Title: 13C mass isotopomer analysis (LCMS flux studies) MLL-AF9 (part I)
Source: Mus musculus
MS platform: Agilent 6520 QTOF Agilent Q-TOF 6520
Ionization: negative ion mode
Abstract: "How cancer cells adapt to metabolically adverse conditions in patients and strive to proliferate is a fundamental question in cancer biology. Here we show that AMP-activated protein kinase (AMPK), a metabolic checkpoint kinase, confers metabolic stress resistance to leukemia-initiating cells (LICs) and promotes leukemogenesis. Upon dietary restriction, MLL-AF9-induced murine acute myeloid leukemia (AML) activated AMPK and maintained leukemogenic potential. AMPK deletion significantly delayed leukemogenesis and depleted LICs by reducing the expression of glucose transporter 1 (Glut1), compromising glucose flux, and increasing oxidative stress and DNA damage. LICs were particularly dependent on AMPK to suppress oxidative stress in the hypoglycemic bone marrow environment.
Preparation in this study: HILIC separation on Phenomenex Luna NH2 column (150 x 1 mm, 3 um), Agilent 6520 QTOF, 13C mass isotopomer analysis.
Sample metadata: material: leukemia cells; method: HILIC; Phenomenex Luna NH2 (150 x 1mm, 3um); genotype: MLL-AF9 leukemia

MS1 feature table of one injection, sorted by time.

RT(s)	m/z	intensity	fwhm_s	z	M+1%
1696	458.231	1.3e3	35	-	-
1697	801.543	2.0e3	44	-	-
1697	779.155	1.4e3	7	-	-
1697	804.555	1.3e3	15	-	-
1698	331.099	1.8e3	20	-	-
1698	543.103	1.4e3	114	-	-
1698	780.504	1.4e3	13	-	-
1698	479.171	1.2e3	11	-	-
1699	764.539	1.9e3	128	-	-
1699	663.329	1.3e3	16	-	-
1699	705.496	1.3e3	14	-	-
1700	331.917	1.2e3	73	-	-
1700	281.247	1.2e3	66	-	-
1701	822.591	1.4e3	8	-	-
1701	525.122	1.3e3	5	-	-
1702	235.180	3.3e3	126	-	-
1702	695.452	1.7e3	12	-	-
1702	290.066	1.3e3	7	-	-
1704	739.182	5.0e3	39	1	68
1704	800.544	3.3e3	37	-	-
1704	887.562	1.7e3	72	1	59
1704	583.200	1.4e3	19	1	59
1704	779.547	1.3e3	20	-	-
1705	775.538	2.3e3	41	-	-
1705	446.234	1.8e3	30	-	-
1705	742.530	1.5e3	84	-	-
1705	486.247	1.2e3	69	-	-
1706	501.256	1.5e3	37	-	-
1707	463.142	4.0e3	19	1	43
1707	795.184	1.5e3	63	-	-
1708	662.225	3.0e3	19	-	-
1708	235.181	3.0e3	13	-	-
1708	487.278	1.6e3	18	-	-
1708	417.319	1.3e3	20	-	-
1708	503.262	1.2e3	9	-	-
1708	764.175	1.2e3	22	-	-
1710	774.537	4.2e3	56	-	-
1710	293.173	2.7e3	10	-	-
1710	931.491	1.4e3	31	2	89
1711	908.141	3.1e3	41	-	-
